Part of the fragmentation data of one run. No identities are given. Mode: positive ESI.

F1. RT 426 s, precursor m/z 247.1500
83.0239 (48), 107.0273 (129), 120.0508 (76), 124.0573 (999), 125.0599 (49), 148.0611 (201), 154.0475 (63), 165.0904 (43)

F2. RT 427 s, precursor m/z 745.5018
194.9817 (999), 195.9832 (40), 551.5008 (109), 552.5055 (121), 573.4800 (42), 622.0307 (73), 745.4976 (104)

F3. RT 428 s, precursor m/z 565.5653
281.2807 (189), 282.2650 (913), 283.2661 (176), 284.2783 (77), 299.2935 (218), 300.2961 (57), 309.3147 (191), 310.2992 (999), 311.3006 (235), 312.3104 (54), 327.3270 (160), 565.5599 (54)

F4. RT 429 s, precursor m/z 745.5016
105.0362 (81), 122.0660 (53), 194.9814 (999), 299.0485 (48), 551.5024 (175), 552.5060 (58), 622.0264 (71), 745.4984 (111)

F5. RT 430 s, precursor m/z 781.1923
223.0442 (64), 224.0436 (22), 225.0283 (38), 281.0382 (32), 284.9951 (81), 285.9957 (51), 286.9927 (27), 297.0679 (32), 299.0486 (92), 300.0479 (67), 301.0475 (62), 341.0089 (22), 355.0593 (173), 356.0603 (146), 357.0576 (176), 358.0594 (49), 359.0186 (82), 360.0182 (64), 361.0169 (61), 362.0180 (29), 371.0943 (46), 372.0943 (38), 373.0907 (41), 374.0886 (27), 429.0807 (31), 430.0808 (25), 431.0778 (56), 781.1903 (999)

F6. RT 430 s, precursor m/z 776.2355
149.0184 (66), 167.0301 (88), 194.9807 (85), 223.0446 (309), 224.0452 (59), 225.0241 (122), 281.0371 (151), 284.9948 (250), 285.9951 (59), 297.0689 (94), 299.0485 (486), 300.0496 (132), 301.0475 (81), 341.0068 (131), 355.0598 (999), 356.0618 (336), 357.0583 (200), 359.0194 (409), 360.0193 (131), 361.0181 (78), 371.0916 (315), 372.0907 (107), 373.0859 (86), 415.0298 (57), 429.0821 (237), 430.0819 (116), 431.0828 (60), 445.1120 (65)

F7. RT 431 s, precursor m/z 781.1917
73.0085 (33), 149.0193 (30), 167.0319 (40), 223.0449 (91), 224.0454 (44), 225.0273 (51), 281.0362 (41), 284.9953 (67), 285.9993 (40), 286.9936 (45), 299.0498 (135), 300.0506 (71), 301.0472 (79), 341.0060 (38), 355.0594 (204), 356.0612 (142), 357.0588 (217), 358.0587 (51), 359.0184 (85), 360.0190 (67), 361.0168 (78), 371.0924 (53), 372.0921 (41), 373.0902 (51), 429.0812 (36), 430.0847 (34), 431.0797 (53), 781.1907 (999)

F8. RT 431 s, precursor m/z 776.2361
149.0189 (72), 167.0314 (75), 223.0452 (312), 224.0450 (56), 225.0253 (100), 266.9841 (65), 281.0374 (135), 284.9961 (222), 285.9969 (55), 297.0689 (86), 299.0490 (443), 300.0493 (128), 301.0475 (67), 341.0079 (112), 355.0600 (999), 356.0608 (374), 357.0587 (218), 358.0587 (55), 359.0193 (381), 360.0203 (144), 361.0166 (79), 371.0922 (273), 372.0932 (122), 373.0811 (64), 429.0817 (202), 430.0832 (94), 431.0808 (59), 445.1139 (71)

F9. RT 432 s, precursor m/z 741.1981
73.0086 (74), 147.0388 (77), 149.0176 (307), 167.0312 (275), 194.9815 (265), 198.9524 (94), 221.0638 (99), 225.0238 (207), 239.0774 (265), 281.0364 (293), 282.0368 (70), 284.9955 (90), 299.0484 (999), 300.0490 (242), 301.0461 (153), 341.0078 (140), 344.9660 (180), 345.9674 (70), 355.0597 (154), 359.0187 (446), 360.0202 (203), 361.0151 (117), 415.0309 (190), 416.0331 (78), 417.0282 (71), 429.0813 (106), 551.4985 (92), 739.4489 (131)

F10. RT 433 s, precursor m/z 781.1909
149.0182 (35), 167.0311 (38), 223.0450 (105), 224.0454 (46), 225.0250 (61), 281.0366 (45), 284.9956 (87), 285.9959 (49), 286.9942 (49), 299.0489 (150), 300.0496 (92), 301.0466 (92), 341.0070 (32), 355.0599 (226), 356.0605 (182), 357.0577 (208), 358.0586 (62), 359.0193 (104), 360.0198 (78), 361.0161 (108), 362.0184 (29), 371.0914 (62), 372.0928 (45), 373.0884 (64), 429.0821 (34), 430.0823 (45), 431.0804 (64), 781.1901 (999)

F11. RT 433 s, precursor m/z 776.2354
149.0185 (88), 167.0312 (83), 223.0450 (298), 224.0460 (65), 225.0247 (137), 266.9844 (84), 281.0367 (145), 284.9958 (255), 285.9963 (63), 297.0688 (95), 299.0487 (493), 300.0495 (126), 301.0480 (75), 341.0076 (123), 355.0601 (999), 356.0608 (361), 357.0579 (237), 359.0192 (414), 360.0194 (130), 361.0175 (93), 371.0917 (280), 372.0924 (117), 373.0836 (88), 415.0291 (56), 429.0818 (228), 430.0834 (100), 431.0787 (66), 445.1139 (66)

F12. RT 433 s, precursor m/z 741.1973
73.0082 (65), 147.0389 (84), 149.0188 (339), 167.0312 (330), 168.0314 (65), 194.9808 (150), 198.9529 (63), 221.0659 (123), 225.0243 (217), 239.0778 (302), 240.0790 (69), 281.0367 (300), 282.0369 (87), 284.9960 (109), 299.0483 (999), 300.0495 (313), 301.0471 (170), 341.0068 (180), 344.9663 (151), 355.0592 (186), 356.0605 (61), 359.0194 (556), 360.0191 (206), 361.0181 (102), 415.0298 (252), 416.0304 (84), 429.0820 (75), 739.4542 (69)

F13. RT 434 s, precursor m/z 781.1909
73.0084 (32), 167.0307 (36), 223.0450 (104), 224.0458 (50), 225.0276 (52), 281.0367 (48), 284.9958 (94), 285.9955 (44), 286.9932 (54), 299.0488 (157), 300.0499 (87), 301.0468 (88), 341.0074 (37), 343.0047 (34), 355.0604 (252), 356.0605 (189), 357.0585 (240), 358.0590 (67), 359.0192 (105), 360.0195 (87), 361.0177 (84), 371.0919 (60), 372.0926 (48), 373.0881 (64), 429.0827 (42), 430.0829 (40), 431.0807 (59), 781.1907 (999)

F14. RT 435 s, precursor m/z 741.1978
73.0090 (62), 147.0388 (112), 149.0182 (304), 167.0310 (309), 194.9807 (59), 221.0648 (116), 225.0241 (219), 239.0775 (293), 240.0787 (63), 281.0372 (290), 282.0378 (81), 284.9962 (102), 299.0486 (999), 300.0494 (279), 301.0462 (154), 341.0072 (138), 342.0081 (60), 344.9669 (153), 345.9656 (52), 355.0600 (197), 356.0590 (56), 359.0184 (524), 360.0192 (188), 361.0162 (117), 415.0295 (229), 416.0320 (95), 417.0270 (64), 429.0811 (96)

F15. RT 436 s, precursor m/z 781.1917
73.0087 (38), 149.0183 (37), 167.0311 (46), 223.0447 (119), 224.0454 (49), 225.0267 (60), 281.0364 (55), 284.9954 (105), 285.9962 (58), 286.9944 (57), 299.0488 (182), 300.0497 (112), 301.0467 (99), 341.0065 (37), 355.0598 (275), 356.0609 (199), 357.0583 (264), 358.0586 (69), 359.0194 (119), 360.0199 (94), 361.0165 (105), 371.0923 (57), 372.0938 (53), 373.0891 (78), 429.0813 (46), 430.0826 (46), 431.0797 (65), 781.1909 (999)

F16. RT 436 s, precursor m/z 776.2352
149.0185 (72), 167.0316 (80), 223.0447 (303), 224.0459 (67), 225.0249 (135), 266.9839 (81), 281.0370 (130), 284.9958 (253), 285.9969 (57), 297.0698 (84), 299.0490 (473), 300.0493 (117), 301.0470 (85), 341.0076 (112), 355.0602 (999), 356.0609 (356), 357.0580 (210), 359.0194 (384), 360.0191 (127), 361.0172 (82), 371.0920 (266), 372.0933 (102), 373.0846 (70), 415.0281 (56), 429.0824 (209), 430.0834 (102), 431.0812 (64), 445.1140 (69)

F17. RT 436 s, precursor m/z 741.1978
73.0085 (79), 147.0391 (108), 149.0185 (274), 167.0312 (292), 194.9814 (103), 221.0649 (109), 225.0246 (192), 239.0772 (278), 240.0793 (57), 281.0367 (321), 282.0373 (88), 284.9949 (122), 299.0487 (999), 300.0493 (258), 301.0467 (149), 341.0067 (160), 342.0067 (69), 344.9668 (176), 355.0600 (151), 356.0594 (63), 359.0185 (511), 360.0205 (162), 361.0156 (111), 415.0292 (209), 416.0299 (79), 417.0287 (67), 429.0818 (95), 503.1057 (52)

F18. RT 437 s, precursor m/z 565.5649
281.2813 (143), 282.2654 (985), 283.2682 (235), 284.2757 (65), 299.2935 (188), 300.2958 (44), 309.3141 (161), 310.2980 (999), 311.3000 (242), 327.3261 (140), 565.5601 (41)

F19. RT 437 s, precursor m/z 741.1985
73.0085 (105), 147.0393 (110), 149.0184 (278), 167.0312 (317), 194.9809 (119), 221.0650 (94), 225.0241 (221), 226.0266 (47), 239.0776 (281), 240.0783 (61), 281.0363 (237), 282.0385 (90), 284.9962 (98), 299.0489 (999), 300.0499 (260), 301.0470 (144), 326.9537 (50), 341.0069 (128), 344.9668 (157), 345.9673 (50), 355.0593 (153), 356.0629 (60), 359.0192 (466), 360.0195 (155), 361.0180 (104), 415.0294 (170), 416.0290 (70), 429.0836 (70)

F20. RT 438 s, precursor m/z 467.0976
149.0168 (26), 184.8707 (34), 225.0240 (27), 226.0238 (26), 465.2098 (26), 467.0960 (999)

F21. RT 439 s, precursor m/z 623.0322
125.9615 (48), 245.9191 (43), 269.9217 (47), 287.9318 (60), 289.9298 (80), 290.9142 (42), 291.9268 (40), 311.9355 (44), 331.9433 (144), 333.9388 (56), 351.9506 (86), 352.9353 (45), 353.9471 (47), 373.9546 (64), 393.9630 (272), 413.9703 (169), 415.9660 (141), 455.9825 (207), 457.9789 (58), 475.9898 (312), 477.9856 (419), 478.9847 (40), 540.0039 (999), 541.0048 (103), 558.0143 (332), 623.0320 (890)

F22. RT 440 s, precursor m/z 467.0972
123.0873 (22), 225.0247 (39), 227.0238 (27), 361.0179 (23), 362.0255 (20), 465.2296 (50), 467.0969 (999)

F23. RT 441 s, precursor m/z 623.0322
125.9623 (55), 269.9212 (66), 274.9172 (43), 287.9337 (45), 289.9288 (91), 290.9134 (59), 291.9242 (41), 311.9351 (48), 331.9425 (145), 333.9388 (49), 351.9504 (103), 352.9356 (41), 353.9445 (58), 373.9557 (51), 393.9633 (258), 395.9604 (42), 413.9685 (162), 415.9653 (130), 455.9826 (221), 457.9773 (78), 475.9882 (254), 477.9846 (412), 540.0036 (999), 541.0069 (102), 558.0154 (352), 623.0319 (867)

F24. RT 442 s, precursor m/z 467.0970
209.0536 (28), 227.0205 (28), 360.0178 (29), 465.2398 (33), 465.2675 (36), 467.0991 (999)

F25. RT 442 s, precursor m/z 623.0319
269.9232 (48), 287.9338 (56), 289.9292 (76), 290.9149 (61), 291.9250 (59), 311.9331 (43), 329.9471 (44), 331.9421 (125), 351.9496 (87), 353.9470 (52), 373.9553 (42), 391.9656 (42), 393.9629 (268), 413.9708 (162), 415.9653 (164), 455.9818 (222), 457.9790 (68), 475.9886 (235), 477.9853 (401), 478.9817 (45), 540.0033 (999), 541.0061 (110), 558.0147 (400), 623.0318 (932)

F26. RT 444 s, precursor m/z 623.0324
125.9623 (44), 269.9214 (52), 287.9340 (46), 289.9294 (74), 290.9132 (50), 291.9249 (42), 331.9421 (141), 333.9381 (55), 351.9498 (79), 353.9455 (58), 393.9631 (288), 395.9617 (57), 413.9690 (136), 415.9665 (161), 455.9828 (243), 457.9786 (64), 475.9890 (248), 477.9844 (417), 478.9827 (53), 540.0040 (999), 541.0052 (92), 558.0144 (347), 623.0316 (829)

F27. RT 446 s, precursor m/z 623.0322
269.9223 (53), 287.9337 (56), 289.9302 (82), 291.9262 (48), 309.9393 (42), 331.9428 (123), 333.9378 (42), 351.9505 (75), 353.9471 (47), 393.9627 (251), 413.9708 (162), 415.9662 (132), 455.9832 (208), 457.9827 (65), 475.9901 (267), 477.9853 (427), 478.9838 (53), 540.0034 (999), 541.0036 (78), 558.0142 (370), 623.0323 (930)

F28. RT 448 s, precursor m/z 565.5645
281.2786 (147), 282.2652 (988), 283.2675 (265), 299.2921 (181), 309.3127 (125), 310.2974 (999), 311.3008 (270), 312.3064 (45), 327.3247 (213), 328.3295 (59), 565.5611 (49)

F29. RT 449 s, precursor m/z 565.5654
281.2815 (133), 282.2650 (963), 283.2693 (218), 284.2810 (80), 299.2928 (226), 300.2959 (42), 309.3142 (187), 310.2985 (999), 311.3018 (286), 312.3057 (76), 327.3262 (160), 565.5667 (65)

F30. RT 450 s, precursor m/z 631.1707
167.0329 (51), 223.0425 (97), 224.0451 (131), 225.0258 (160), 226.0230 (65), 227.0163 (64), 281.0348 (53), 284.9947 (96), 285.9971 (69), 286.9934 (43), 299.0484 (135), 300.0532 (112), 301.0450 (52), 355.0603 (247), 356.0616 (128), 357.0621 (140), 358.0581 (65), 359.0213 (119), 361.0151 (72), 371.0918 (44), 432.0755 (40), 629.3457 (40), 629.4697 (63), 629.5406 (62), 631.1708 (999)

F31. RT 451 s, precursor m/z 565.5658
281.2808 (172), 282.2650 (999), 283.2685 (232), 284.2783 (61), 299.2927 (167), 300.2938 (46), 309.3151 (150), 310.2996 (975), 311.3013 (285), 327.3245 (179), 328.3285 (41)

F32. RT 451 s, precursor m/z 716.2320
73.0082 (42), 149.0166 (46), 194.9819 (999), 223.0461 (97), 225.0233 (71), 237.0620 (362), 238.0635 (88), 239.0740 (63), 281.0366 (45), 284.9962 (157), 299.0490 (150), 300.0496 (89), 341.0060 (84), 355.0601 (449), 356.0610 (122), 357.0579 (83), 358.0589 (48), 359.0180 (205), 360.0173 (100), 361.0153 (59), 371.0923 (98), 372.0926 (51), 429.0854 (100), 430.0842 (42), 431.0812 (43), 523.4675 (126), 524.4678 (79), 545.4566 (46)

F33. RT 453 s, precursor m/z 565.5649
281.2801 (192), 282.2648 (989), 283.2677 (193), 299.2927 (214), 300.2952 (45), 309.3135 (167), 310.2979 (999), 311.3010 (216), 312.3087 (51), 327.3265 (189)

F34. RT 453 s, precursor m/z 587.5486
171.0439 (15), 437.1824 (26), 558.0167 (23), 586.0446 (16), 587.5482 (999)

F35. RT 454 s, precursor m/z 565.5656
281.2809 (122), 282.2660 (845), 283.2682 (132), 284.2805 (91), 299.2906 (167), 300.2914 (41), 309.3138 (127), 310.2987 (999), 311.3015 (236), 327.3276 (172), 328.3319 (53), 565.5693 (66)

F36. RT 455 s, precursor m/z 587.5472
437.1894 (22), 558.0044 (36), 587.5479 (999)

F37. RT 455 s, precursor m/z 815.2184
73.0086 (63), 147.0382 (156), 149.0183 (228), 167.0309 (215), 221.0653 (135), 225.0255 (194), 226.0199 (63), 239.0779 (494), 266.9844 (64), 281.0377 (113), 284.9940 (177), 285.9983 (76), 299.0473 (633), 300.0486 (138), 301.0483 (95), 341.0065 (123), 344.9676 (86), 355.0605 (999), 356.0612 (470), 357.0564 (183), 358.0593 (62), 359.0195 (262), 361.0152 (61), 415.0319 (167), 416.0303 (60), 417.0293 (79), 418.9886 (111), 429.0854 (79)

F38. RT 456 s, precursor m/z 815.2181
73.0092 (61), 147.0396 (62), 149.0183 (220), 167.0309 (276), 221.0651 (210), 225.0254 (208), 239.0769 (430), 240.0780 (91), 266.9852 (68), 281.0364 (218), 282.0357 (74), 284.9952 (241), 285.9959 (95), 299.0480 (758), 300.0493 (204), 301.0474 (133), 341.0055 (81), 344.9659 (102), 355.0609 (999), 356.0603 (350), 357.0585 (246), 359.0193 (279), 360.0191 (87), 361.0153 (59), 415.0290 (187), 416.0312 (60), 418.9879 (86), 429.0829 (75)

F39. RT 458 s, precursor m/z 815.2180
73.0084 (120), 147.0378 (89), 149.0184 (256), 167.0316 (236), 221.0652 (172), 225.0232 (172), 239.0775 (453), 240.0785 (118), 241.0750 (58), 266.9842 (64), 281.0378 (195), 282.0396 (79), 284.9957 (326), 285.9968 (96), 299.0484 (714), 300.0488 (145), 301.0495 (58), 341.0064 (80), 344.9697 (75), 355.0604 (999), 356.0603 (389), 357.0574 (242), 359.0176 (297), 360.0201 (97), 361.0164 (64), 415.0293 (165), 418.9881 (111), 429.0824 (61)

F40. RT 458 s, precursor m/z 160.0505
115.0231 (205), 117.0266 (179), 130.0363 (999), 131.0436 (113), 132.0521 (170), 142.0378 (64), 143.0452 (240), 158.0351 (50), 160.0501 (299)

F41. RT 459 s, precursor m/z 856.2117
167.0314 (41), 223.0446 (97), 224.0457 (39), 225.0312 (44), 284.9958 (88), 285.9955 (54), 286.9932 (61), 299.0490 (115), 300.0492 (86), 301.0454 (88), 355.0598 (284), 356.0611 (233), 357.0584 (316), 358.0582 (132), 359.0203 (107), 359.0552 (43), 360.0187 (91), 361.0164 (102), 362.0184 (36), 371.0933 (76), 372.0936 (63), 373.0893 (89), 374.0894 (41), 429.0797 (46), 430.0841 (44), 431.0804 (85), 432.0809 (42), 856.2108 (999)

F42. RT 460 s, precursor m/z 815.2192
73.0087 (97), 149.0183 (226), 167.0310 (199), 221.0674 (203), 225.0237 (276), 239.0771 (543), 240.0781 (115), 266.9844 (92), 281.0370 (173), 284.9967 (234), 285.9971 (99), 286.9916 (78), 299.0479 (714), 300.0479 (194), 301.0459 (156), 344.9677 (153), 355.0594 (999), 356.0610 (382), 357.0584 (244), 359.0178 (271), 360.0155 (83), 361.0181 (80), 373.0747 (86), 415.0301 (185), 416.0296 (91), 417.0259 (58), 418.9867 (66), 429.0788 (136)

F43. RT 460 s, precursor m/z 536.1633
73.0082 (45), 147.0385 (127), 149.0186 (275), 150.0185 (50), 167.0309 (332), 221.0655 (44), 223.0464 (53), 225.0259 (106), 239.0777 (99), 281.0367 (268), 282.0369 (90), 283.0205 (70), 299.0489 (999), 300.0497 (298), 301.0467 (157), 326.9554 (73), 344.9651 (191), 345.9666 (79), 346.9640 (51), 359.0186 (119), 415.0292 (144), 416.0331 (53)

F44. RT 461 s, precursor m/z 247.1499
83.0246 (48), 107.0288 (43), 124.0572 (999), 148.0604 (281), 165.0885 (104)

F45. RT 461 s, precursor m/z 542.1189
73.0097 (19), 147.0370 (16), 149.0182 (34), 150.0176 (23), 151.0155 (22), 167.0294 (45), 168.0336 (15), 169.0323 (20), 227.0188 (15), 256.2466 (52), 282.0365 (24), 283.0368 (39), 284.0349 (29), 284.2808 (22), 299.0490 (55), 300.0520 (61), 301.0474 (113), 302.0482 (85), 311.2803 (47), 346.9653 (17), 347.9647 (14), 348.9597 (13), 361.0110 (17), 362.0198 (19), 418.0287 (27), 419.0253 (14), 540.5319 (50), 542.1184 (999)

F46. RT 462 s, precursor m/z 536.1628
73.0089 (51), 147.0391 (105), 149.0183 (281), 150.0192 (51), 167.0307 (307), 168.0323 (44), 221.0659 (49), 223.0462 (54), 225.0243 (88), 239.0774 (105), 281.0370 (341), 282.0379 (96), 283.0281 (55), 299.0487 (999), 300.0497 (279), 301.0456 (154), 326.9557 (74), 344.9662 (216), 345.9666 (62), 359.0195 (127), 415.0289 (165), 416.0296 (95), 417.0294 (47)

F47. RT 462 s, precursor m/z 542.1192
149.0185 (36), 151.0141 (19), 167.0314 (27), 168.0335 (21), 169.0289 (23), 239.0793 (12), 240.0798 (13), 256.2479 (39), 282.0387 (21), 283.0340 (30), 284.0333 (25), 284.2822 (12), 299.0466 (34), 300.0492 (57), 301.0464 (99), 302.0500 (60), 303.0437 (20), 311.2813 (18), 346.9654 (25), 361.0145 (15), 417.0286 (17), 418.0294 (16), 419.0306 (14), 540.5341 (29), 542.1191 (999)

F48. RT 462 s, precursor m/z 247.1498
107.0272 (77), 120.0510 (54), 124.0572 (999), 125.0594 (66), 148.0597 (278), 165.0890 (125)

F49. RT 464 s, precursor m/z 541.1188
147.0391 (20), 149.0183 (51), 150.0187 (16), 151.0157 (16), 167.0315 (43), 168.0337 (17), 169.0267 (19), 225.0283 (13), 227.0228 (12), 239.0770 (18), 241.0753 (12), 281.0374 (28), 282.0392 (16), 283.0345 (42), 284.0363 (11), 299.0487 (95), 300.0493 (67), 301.0468 (136), 302.0484 (39), 328.9526 (11), 344.9687 (15), 345.9666 (18), 346.9635 (39), 361.0183 (15), 416.0292 (11), 417.0270 (33), 418.0306 (17), 541.1179 (999)

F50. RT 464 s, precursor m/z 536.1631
73.0089 (58), 147.0389 (141), 149.0182 (272), 167.0310 (273), 168.0319 (51), 221.0655 (41), 223.0460 (60), 225.0244 (84), 239.0778 (96), 281.0368 (311), 282.0375 (86), 283.0229 (48), 299.0488 (999), 300.0495 (303), 301.0457 (175), 326.9542 (68), 344.9663 (217), 345.9668 (76), 359.0189 (99), 360.0200 (46), 415.0287 (163), 416.0298 (82)

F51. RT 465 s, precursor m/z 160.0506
115.0224 (217), 117.0263 (124), 120.0234 (65), 130.0356 (999), 131.0392 (122), 132.0523 (337), 133.0255 (53), 142.0364 (76), 143.0460 (549), 144.0511 (46), 158.0362 (58), 160.0509 (497)

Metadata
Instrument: impact HD
Run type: pooled QC
Study: Human Skin Microbiome Isolates
Keywords: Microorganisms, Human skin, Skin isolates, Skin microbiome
